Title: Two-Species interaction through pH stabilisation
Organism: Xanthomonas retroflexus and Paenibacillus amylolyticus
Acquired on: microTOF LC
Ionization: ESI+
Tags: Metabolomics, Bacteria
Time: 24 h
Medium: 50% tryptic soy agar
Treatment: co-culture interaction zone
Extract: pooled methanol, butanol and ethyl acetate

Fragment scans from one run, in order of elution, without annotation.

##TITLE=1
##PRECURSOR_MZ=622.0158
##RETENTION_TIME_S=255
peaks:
[540.007, 100];
[477.991, 43];
[558.018, 38];
[393.973, 30];
[331.957, 23];
[475.991, 21];
[455.994, 19];
[415.970, 19];
[413.975, 19];
[269.942, 14];
[289.946, 13];
[287.951, 12];
[541.004, 12];
[351.967, 11];
[290.932, 11];
[291.951, 10];
[263.140, 9];
[267.943, 9];
[333.953, 9];
[329.962, 9];
[288.944, 8];
[125.995, 8];
[311.949, 8];
[245.939, 7];
[457.983, 7];
[352.946, 7];
[395.966, 7];
[349.967, 7]
$$$$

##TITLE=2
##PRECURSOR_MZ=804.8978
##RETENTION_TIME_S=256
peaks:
[263.142, 100];
[360.194, 35];
[389.190, 13];
[264.146, 11];
[226.158, 10];
[129.109, 9];
[361.198, 9];
[197.133, 8];
[240.141, 8];
[169.136, 7];
[326.178, 7];
[588.295, 5];
[209.094, 5];
[328.162, 5];
[195.116, 5]
$$$$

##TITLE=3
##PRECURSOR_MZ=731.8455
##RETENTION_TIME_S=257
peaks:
[263.142, 100];
[226.158, 31];
[217.138, 22];
[264.145, 16];
[340.135, 11];
[326.174, 9];
[245.126, 8];
[129.108, 8];
[389.221, 8];
[227.162, 8];
[714.381, 6];
[209.096, 5];
[169.137, 5];
[166.090, 5];
[360.196, 5];
[585.340, 5];
[181.099, 4];
[459.206, 4];
[715.390, 4];
[487.203, 4];
[489.233, 4];
[261.129, 4];
[470.271, 4];
[197.133, 3];
[686.386, 3];
[551.313, 3]
$$$$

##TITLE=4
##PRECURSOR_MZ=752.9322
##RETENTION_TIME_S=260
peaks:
[360.194, 100];
[263.142, 60];
[361.197, 24];
[264.145, 10];
[308.199, 6];
[211.147, 5];
[195.117, 4];
[638.354, 4];
[409.245, 4];
[197.135, 3]
$$$$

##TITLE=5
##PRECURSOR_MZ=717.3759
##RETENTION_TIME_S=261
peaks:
[245.119, 100];
[409.210, 82];
[381.213, 50];
[508.277, 46];
[583.324, 40];
[455.267, 30];
[310.143, 29];
[342.184, 25];
[410.207, 22];
[246.120, 18];
[189.094, 17];
[169.140, 16];
[480.282, 14];
[555.326, 12];
[343.180, 11];
[292.135, 11];
[584.326, 11];
[382.215, 10];
[360.185, 9];
[355.165, 9];
[217.135, 8];
[197.137, 8];
[226.124, 7];
[209.094, 7];
[456.270, 7];
[472.290, 7];
[358.213, 7];
[268.211, 7]
$$$$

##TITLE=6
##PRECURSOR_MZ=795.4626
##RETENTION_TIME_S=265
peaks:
[231.174, 100];
[280.169, 87];
[199.110, 66];
[326.174, 65];
[211.148, 55];
[308.163, 50];
[393.247, 47];
[227.106, 46];
[441.307, 45];
[209.096, 43];
[183.154, 36];
[421.242, 36];
[478.267, 32];
[439.251, 32];
[324.230, 30];
[169.138, 28];
[197.131, 23];
[310.210, 21];
[552.824, 21];
[552.321, 19];
[444.262, 19];
[510.807, 18];
[566.320, 17];
[461.272, 17];
[496.279, 16];
[623.859, 16];
[181.102, 16];
[575.332, 15]
$$$$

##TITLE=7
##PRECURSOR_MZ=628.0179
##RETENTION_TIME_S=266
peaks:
[292.133, 100];
[136.082, 83];
[181.100, 46];
[231.176, 43];
[421.171, 42];
[169.138, 40];
[197.131, 32];
[275.105, 21];
[183.153, 16];
[258.102, 16];
[393.230, 14];
[293.136, 13];
[264.140, 12];
[496.803, 12];
[137.087, 11];
[155.085, 10];
[227.105, 9];
[510.802, 9];
[209.096, 9];
[211.147, 9];
[240.102, 8];
[410.250, 8];
[511.302, 8];
[310.216, 8];
[422.176, 8];
[313.704, 8];
[404.145, 8];
[147.049, 7]
$$$$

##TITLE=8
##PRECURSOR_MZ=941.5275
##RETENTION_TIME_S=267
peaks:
[292.132, 100];
[421.172, 80];
[136.082, 42];
[441.308, 37];
[181.101, 33];
[211.149, 22];
[231.174, 22];
[197.133, 22];
[293.134, 21];
[275.105, 20];
[169.139, 19];
[310.214, 16];
[324.230, 15];
[422.175, 15];
[258.109, 13];
[730.382, 12];
[442.308, 12];
[617.296, 12];
[264.138, 11];
[404.146, 11];
[615.873, 11];
[616.371, 10];
[183.154, 9];
[326.174, 9];
[730.961, 9];
[731.436, 7];
[518.224, 7];
[559.830, 7]
$$$$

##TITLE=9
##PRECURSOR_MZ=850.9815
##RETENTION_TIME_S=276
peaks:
[437.204, 100];
[409.208, 56];
[231.174, 50];
[338.136, 49];
[169.138, 46];
[211.149, 31];
[441.305, 28];
[550.286, 25];
[438.205, 23];
[183.153, 21];
[324.229, 16];
[197.131, 14];
[607.307, 12];
[410.215, 11];
[461.272, 10];
[339.139, 9];
[551.289, 8];
[310.213, 8];
[711.396, 7];
[517.809, 7];
[442.309, 7];
[630.838, 6];
[616.854, 6];
[683.399, 6];
[170.141, 6];
[511.305, 6];
[559.331, 6];
[615.873, 6]
$$$$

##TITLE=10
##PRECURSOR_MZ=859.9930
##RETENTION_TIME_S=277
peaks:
[437.203, 100];
[231.174, 63];
[169.138, 61];
[409.208, 61];
[338.136, 51];
[441.306, 36];
[550.286, 28];
[211.148, 27];
[438.206, 25];
[324.230, 20];
[183.154, 20];
[197.132, 15];
[607.305, 14];
[410.214, 13];
[442.308, 11];
[630.839, 10];
[339.140, 10];
[461.269, 9];
[517.811, 9];
[310.215, 8];
[551.288, 8];
[615.873, 7];
[367.234, 7];
[496.812, 6];
[711.394, 6];
[232.178, 6];
[616.856, 6];
[510.803, 5]
$$$$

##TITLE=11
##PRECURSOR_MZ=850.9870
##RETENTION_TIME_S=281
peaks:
[437.204, 100];
[409.209, 60];
[231.175, 55];
[338.137, 52];
[169.139, 42];
[441.307, 35];
[211.149, 29];
[438.207, 25];
[550.288, 20];
[183.153, 18];
[324.230, 15];
[197.133, 15];
[410.217, 12];
[607.308, 11];
[461.271, 10];
[615.875, 10];
[310.216, 9];
[339.138, 9];
[711.393, 8];
[232.175, 7];
[551.292, 7];
[367.232, 7];
[442.310, 6];
[630.844, 6];
[683.403, 6];
[517.812, 6];
[404.726, 5];
[212.152, 5]
$$$$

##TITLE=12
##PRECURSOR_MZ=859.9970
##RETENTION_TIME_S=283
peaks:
[437.203, 100];
[231.174, 78];
[409.210, 68];
[338.135, 51];
[169.138, 47];
[441.309, 42];
[211.151, 35];
[438.206, 26];
[550.291, 25];
[324.232, 22];
[183.153, 17];
[410.212, 15];
[551.289, 13];
[339.142, 12];
[607.315, 11];
[197.135, 11];
[630.842, 10];
[442.312, 9];
[461.273, 9];
[310.217, 8];
[616.377, 8];
[517.809, 7];
[679.871, 7];
[616.856, 7];
[510.804, 7];
[232.177, 7];
[155.088, 7];
[574.353, 7]
$$$$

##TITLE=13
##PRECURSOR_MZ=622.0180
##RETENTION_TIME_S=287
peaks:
[540.005, 100];
[477.990, 39];
[558.018, 33];
[393.973, 26];
[413.979, 21];
[331.961, 19];
[475.993, 18];
[415.977, 14];
[455.990, 14];
[290.934, 13];
[541.009, 12];
[287.956, 11];
[351.964, 10];
[311.948, 10];
[289.956, 8];
[457.987, 8];
[329.959, 7];
[189.098, 7];
[274.938, 7];
[309.955, 7];
[267.947, 6];
[349.964, 6];
[269.944, 6];
[353.956, 6];
[352.951, 5]
$$$$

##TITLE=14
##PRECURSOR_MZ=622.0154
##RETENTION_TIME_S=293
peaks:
[540.006, 100];
[558.013, 49];
[477.987, 40];
[393.975, 37];
[475.995, 29];
[455.987, 23];
[331.958, 22];
[413.978, 21];
[415.970, 20];
[289.944, 14];
[541.008, 14];
[269.944, 13];
[351.964, 11];
[290.937, 11];
[457.986, 10];
[288.937, 9];
[309.956, 9];
[329.968, 9];
[189.091, 9];
[373.961, 7];
[478.983, 7];
[353.954, 7];
[246.930, 7];
[245.938, 6];
[247.936, 6];
[311.955, 6];
[287.950, 6];
[411.980, 6]
$$$$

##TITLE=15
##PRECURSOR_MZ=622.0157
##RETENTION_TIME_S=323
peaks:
[540.005, 100];
[477.986, 67];
[393.968, 43];
[558.013, 35];
[415.973, 24];
[331.954, 24];
[475.990, 21];
[413.974, 20];
[351.965, 19];
[541.005, 17];
[455.989, 16];
[289.945, 15];
[290.931, 11];
[125.997, 11];
[267.945, 10];
[274.938, 10];
[292.932, 10];
[329.967, 10];
[269.938, 9];
[373.970, 9];
[287.955, 9];
[457.984, 8];
[333.950, 8];
[247.934, 8]
$$$$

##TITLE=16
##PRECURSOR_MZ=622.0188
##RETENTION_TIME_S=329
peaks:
[540.005, 100];
[477.987, 33];
[393.972, 25];
[558.019, 24];
[475.992, 22];
[331.955, 20];
[455.990, 16];
[289.943, 15];
[413.978, 15];
[415.969, 14];
[373.962, 9];
[541.005, 8];
[291.942, 8];
[290.931, 8];
[457.981, 8];
[351.962, 7];
[274.933, 7];
[248.927, 7];
[269.940, 7];
[329.962, 6];
[354.947, 6];
[353.957, 6];
[352.951, 6];
[414.982, 5];
[559.004, 5];
[309.961, 5];
[411.990, 5]
$$$$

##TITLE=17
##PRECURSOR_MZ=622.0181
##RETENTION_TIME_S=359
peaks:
[540.004, 100];
[393.970, 41];
[477.986, 38];
[558.017, 29];
[455.986, 21];
[475.996, 19];
[351.964, 17];
[287.948, 17];
[413.971, 16];
[289.945, 13];
[373.966, 13];
[415.973, 12];
[125.994, 11];
[541.004, 11];
[269.939, 11];
[311.950, 10];
[291.940, 10];
[331.957, 9];
[274.932, 9];
[267.946, 9];
[206.970, 8];
[309.945, 6]
$$$$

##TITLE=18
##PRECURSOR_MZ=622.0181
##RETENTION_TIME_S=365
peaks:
[540.007, 100];
[477.988, 56];
[393.972, 35];
[331.956, 28];
[558.018, 28];
[475.997, 19];
[541.006, 18];
[351.962, 18];
[289.948, 14];
[415.972, 13];
[413.983, 13];
[287.951, 13];
[274.936, 12];
[455.991, 11];
[457.994, 11];
[267.950, 10];
[437.190, 9];
[329.962, 9]
$$$$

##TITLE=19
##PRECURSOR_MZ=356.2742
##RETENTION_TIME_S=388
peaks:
[310.278, 100];
[142.093, 19];
[311.277, 18]
$$$$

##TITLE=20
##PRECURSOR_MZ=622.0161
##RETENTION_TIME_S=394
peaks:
[540.006, 100];
[477.988, 37];
[558.019, 25];
[393.975, 24];
[475.994, 19];
[541.007, 19];
[455.988, 17];
[413.974, 15];
[331.957, 15];
[289.949, 13];
[269.942, 13];
[415.972, 12];
[353.957, 10];
[329.964, 7];
[267.945, 7];
[204.976, 7];
[351.965, 7];
[290.931, 7];
[287.949, 6]
$$$$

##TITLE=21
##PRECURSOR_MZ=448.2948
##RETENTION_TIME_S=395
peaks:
[402.301, 100];
[234.116, 50];
[403.305, 29];
[216.107, 12];
[262.112, 10];
[188.111, 9];
[135.071, 8];
[235.120, 7];
[107.056, 6];
[280.118, 5];
[284.257, 4]
$$$$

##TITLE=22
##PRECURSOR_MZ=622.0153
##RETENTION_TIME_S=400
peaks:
[540.006, 100];
[477.985, 37];
[558.018, 37];
[393.970, 24];
[455.982, 23];
[475.996, 18];
[413.978, 18];
[541.003, 16];
[331.954, 14];
[351.963, 11];
[415.969, 10];
[329.964, 10];
[352.944, 10];
[289.947, 10];
[290.931, 9];
[269.938, 9];
[287.951, 8];
[373.961, 8];
[274.938, 7]
$$$$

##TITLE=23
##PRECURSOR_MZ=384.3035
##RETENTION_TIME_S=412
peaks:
[338.309, 100];
[170.122, 32];
[339.312, 25];
[152.113, 13];
[198.118, 11];
[124.120, 10];
[127.044, 4];
[98.066, 3]
$$$$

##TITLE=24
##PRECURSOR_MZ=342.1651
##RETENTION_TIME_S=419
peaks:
[223.079, 100];
[195.085, 48];
[167.090, 34];
[251.075, 19];
[179.089, 19];
[233.062, 17];
[178.081, 13];
[224.083, 13];
[205.073, 12];
[177.075, 8];
[252.078, 6];
[196.090, 6];
[168.094, 5];
[194.079, 4];
[234.068, 4];
[166.079, 3];
[206.075, 3]
$$$$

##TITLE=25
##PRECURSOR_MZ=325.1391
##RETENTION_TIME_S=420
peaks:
[195.084, 100];
[167.090, 72];
[223.079, 69];
[205.072, 52];
[178.082, 51];
[179.090, 39];
[177.075, 31];
[165.075, 16];
[196.090, 16];
[152.065, 15];
[168.093, 14];
[224.083, 14];
[233.064, 14];
[166.081, 13];
[206.077, 9];
[194.079, 8];
[176.071, 6];
[251.080, 5];
[180.093, 5];
[192.097, 3]
$$$$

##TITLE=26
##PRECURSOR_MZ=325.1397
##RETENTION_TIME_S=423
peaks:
[195.085, 100];
[223.080, 96];
[205.072, 93];
[167.090, 90];
[178.082, 73];
[179.089, 49];
[177.074, 44];
[233.065, 32];
[194.077, 24];
[165.075, 23];
[168.094, 20];
[206.076, 16];
[224.082, 15];
[166.081, 15];
[196.089, 14];
[152.068, 14];
[176.066, 8];
[234.066, 8];
[180.092, 7];
[105.039, 6];
[192.096, 4];
[129.077, 4];
[204.097, 4];
[117.042, 3];
[252.107, 3]
$$$$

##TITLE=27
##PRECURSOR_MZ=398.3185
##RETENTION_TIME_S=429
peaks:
[352.323, 100];
[184.137, 44];
[353.325, 29];
[138.133, 13];
[212.132, 8];
[98.067, 7];
[284.258, 6];
[230.142, 6];
[156.069, 5];
[166.130, 4];
[354.328, 4];
[128.075, 4];
[185.143, 4];
[144.072, 4]
$$$$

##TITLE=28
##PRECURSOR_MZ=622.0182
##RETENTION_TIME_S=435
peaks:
[540.009, 100];
[393.975, 47];
[477.989, 39];
[475.992, 34];
[558.019, 29];
[455.989, 22];
[413.974, 21];
[415.972, 18];
[331.960, 16];
[291.941, 14];
[269.946, 14];
[351.961, 12];
[541.007, 12];
[289.947, 11];
[349.967, 11];
[287.953, 11];
[329.967, 10];
[457.989, 10]
$$$$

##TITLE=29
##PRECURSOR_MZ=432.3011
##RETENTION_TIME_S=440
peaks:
[386.306, 100];
[218.121, 42];
[387.308, 27];
[172.117, 14];
[200.111, 11];
[246.115, 8];
[219.123, 6];
[264.126, 3]
$$$$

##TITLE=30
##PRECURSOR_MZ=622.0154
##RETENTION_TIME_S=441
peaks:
[540.004, 100];
[477.990, 55];
[558.014, 43];
[393.968, 32];
[475.995, 29];
[415.973, 23];
[413.979, 21];
[331.958, 20];
[351.960, 18];
[455.989, 18];
[289.951, 11];
[274.937, 11];
[541.013, 11];
[269.935, 10];
[416.953, 10];
[311.949, 10];
[290.928, 9];
[267.945, 8]
$$$$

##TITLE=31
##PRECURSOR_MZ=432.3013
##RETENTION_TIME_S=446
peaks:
[386.307, 100];
[218.121, 45];
[387.309, 28];
[172.117, 14];
[200.111, 12];
[246.117, 10];
[219.124, 7];
[388.312, 4];
[264.126, 4]
$$$$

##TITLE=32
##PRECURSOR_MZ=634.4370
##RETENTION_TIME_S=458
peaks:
[247.208, 100];
[291.233, 99];
[292.238, 20];
[133.094, 17];
[165.097, 15];
[177.119, 14];
[248.214, 14];
[209.124, 13];
[121.072, 10];
[147.083, 7];
[335.261, 7];
[193.124, 6];
[273.222, 5];
[221.144, 4]
$$$$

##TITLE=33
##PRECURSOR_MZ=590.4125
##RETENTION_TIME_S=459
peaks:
[247.208, 100];
[291.234, 87];
[292.240, 20];
[165.096, 18];
[121.071, 17];
[248.211, 16];
[133.092, 12];
[177.118, 10];
[209.120, 9];
[147.086, 9];
[149.098, 7];
[273.226, 6];
[335.256, 4];
[163.124, 4]
$$$$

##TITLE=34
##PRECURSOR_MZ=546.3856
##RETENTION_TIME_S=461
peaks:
[247.209, 100];
[291.233, 70];
[292.238, 16];
[121.070, 16];
[165.095, 15];
[147.085, 14];
[248.214, 11];
[209.123, 10];
[177.119, 7];
[133.093, 6];
[315.179, 5]
$$$$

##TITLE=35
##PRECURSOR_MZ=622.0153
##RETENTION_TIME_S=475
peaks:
[540.008, 100];
[477.991, 45];
[558.020, 38];
[289.943, 25];
[331.956, 24];
[393.972, 23];
[415.975, 20];
[541.009, 18];
[475.991, 16];
[455.992, 16];
[413.981, 15];
[329.964, 14];
[351.967, 12];
[125.997, 12];
[290.931, 9];
[411.979, 9];
[269.949, 8]
$$$$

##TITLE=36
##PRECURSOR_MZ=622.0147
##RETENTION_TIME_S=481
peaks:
[540.006, 100];
[477.987, 40];
[393.970, 26];
[297.242, 26];
[455.981, 24];
[349.183, 20];
[413.973, 20];
[558.013, 19];
[475.994, 19];
[331.952, 19];
[415.968, 14];
[269.942, 14];
[290.928, 13];
[541.000, 13];
[351.963, 12];
[289.942, 12];
[287.955, 10]
$$$$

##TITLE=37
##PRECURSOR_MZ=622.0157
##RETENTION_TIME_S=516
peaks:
[540.007, 100];
[477.986, 44];
[558.017, 27];
[475.997, 25];
[413.976, 21];
[455.988, 21];
[393.973, 19];
[245.940, 12];
[331.957, 10];
[415.973, 10];
[289.944, 9];
[351.966, 8];
[541.005, 8];
[247.936, 8];
[290.933, 8];
[274.938, 7];
[287.951, 7]
$$$$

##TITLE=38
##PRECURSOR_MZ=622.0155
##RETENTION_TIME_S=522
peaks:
[540.006, 100];
[558.017, 37];
[477.986, 37];
[475.993, 28];
[393.972, 25];
[455.986, 25];
[413.973, 22];
[415.976, 17];
[351.958, 14];
[287.951, 13];
[478.990, 12];
[291.944, 11]
$$$$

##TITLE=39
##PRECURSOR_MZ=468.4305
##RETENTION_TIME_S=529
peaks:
[368.354, 100];
[311.295, 50];
[369.356, 22];
[328.324, 14];
[312.299, 12];
[329.320, 5]
$$$$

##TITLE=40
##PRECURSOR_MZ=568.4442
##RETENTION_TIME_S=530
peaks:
[368.354, 100];
[311.297, 39];
[369.354, 29];
[312.301, 7];
[123.125, 5];
[394.370, 5];
[370.358, 5];
[102.098, 4]
$$$$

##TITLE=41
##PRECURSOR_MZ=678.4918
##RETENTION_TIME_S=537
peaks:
[537.486, 100];
[538.486, 31];
[535.471, 21];
[268.267, 9];
[239.240, 7];
[282.282, 7];
[313.275, 7];
[539.495, 7];
[299.264, 6];
[536.477, 5];
[109.108, 5]
$$$$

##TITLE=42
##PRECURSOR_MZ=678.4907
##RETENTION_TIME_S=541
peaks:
[537.484, 100];
[538.489, 30];
[267.125, 16];
[535.472, 13];
[323.188, 13];
[299.262, 9];
[539.495, 8];
[324.194, 7];
[268.268, 6];
[268.131, 6];
[416.178, 5];
[282.281, 5];
[123.122, 5];
[415.173, 5];
[536.481, 5];
[472.247, 4];
[239.238, 4]
$$$$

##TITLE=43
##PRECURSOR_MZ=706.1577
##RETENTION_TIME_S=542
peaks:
[359.031, 100];
[355.069, 64];
[563.502, 60];
[415.035, 53];
[223.068, 48];
[299.063, 42];
[285.013, 41];
[341.019, 37];
[564.506, 36];
[357.055, 35];
[225.047, 29];
[344.979, 25];
[360.031, 24];
[356.072, 20];
[416.035, 19];
[418.996, 18];
[267.005, 17];
[281.052, 16];
[361.030, 15];
[326.966, 15];
[400.984, 14];
[342.021, 14];
[300.065, 12];
[358.056, 10];
[343.014, 10];
[417.033, 10];
[301.057, 9];
[537.482, 9]
$$$$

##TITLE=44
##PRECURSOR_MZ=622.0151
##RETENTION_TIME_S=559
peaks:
[540.006, 100];
[393.969, 36];
[477.987, 32];
[415.969, 22];
[558.018, 22];
[331.957, 21];
[475.989, 20];
[455.989, 17];
[290.938, 16];
[413.972, 16];
[289.945, 15];
[287.948, 12]
$$$$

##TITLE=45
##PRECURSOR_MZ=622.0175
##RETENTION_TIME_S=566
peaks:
[540.006, 100];
[477.987, 41];
[558.011, 31];
[393.970, 28];
[475.989, 26];
[455.984, 21];
[331.955, 20];
[413.970, 18];
[289.948, 15];
[457.982, 12];
[541.007, 11];
[287.949, 11];
[290.925, 10];
[351.967, 10];
[415.977, 10]
$$$$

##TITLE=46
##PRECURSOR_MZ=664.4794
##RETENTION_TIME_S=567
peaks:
[523.473, 100];
[524.476, 35];
[268.269, 15];
[225.224, 8];
[525.473, 8];
[207.214, 7];
[299.259, 7];
[123.125, 5]
$$$$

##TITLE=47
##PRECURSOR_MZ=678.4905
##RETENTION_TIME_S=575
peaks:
[537.487, 100];
[538.491, 39];
[535.471, 14];
[239.239, 8];
[299.258, 8];
[536.478, 8];
[268.267, 8];
[282.279, 7];
[539.502, 6];
[123.121, 5];
[313.278, 5];
[137.139, 4];
[109.110, 4];
[225.228, 3]
$$$$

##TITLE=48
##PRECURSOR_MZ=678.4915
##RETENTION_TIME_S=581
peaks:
[537.488, 100];
[538.490, 42];
[535.469, 12];
[268.264, 11];
[299.260, 10];
[539.500, 10];
[536.477, 7];
[239.240, 6];
[282.282, 5];
[225.226, 4];
[313.278, 3]
$$$$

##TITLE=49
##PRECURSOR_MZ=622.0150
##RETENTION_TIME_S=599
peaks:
[540.006, 100];
[558.012, 43];
[477.987, 40];
[393.967, 24];
[413.979, 21];
[455.988, 20];
[475.992, 20];
[415.972, 19];
[289.949, 17];
[541.006, 16];
[331.957, 14];
[353.958, 13];
[269.941, 11]
$$$$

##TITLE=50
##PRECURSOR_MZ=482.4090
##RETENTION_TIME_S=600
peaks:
[436.413, 100];
[437.416, 32];
[184.137, 30];
[138.134, 10];
[212.131, 9];
[128.077, 6];
[156.070, 6];
[368.348, 5];
[98.066, 5];
[185.140, 4];
[438.422, 3]
$$$$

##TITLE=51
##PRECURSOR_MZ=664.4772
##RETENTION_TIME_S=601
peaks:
[523.471, 100];
[524.475, 49];
[299.258, 15];
[268.267, 15];
[525.473, 7];
[109.108, 6];
[269.267, 6];
[225.227, 5];
[207.212, 5]
$$$$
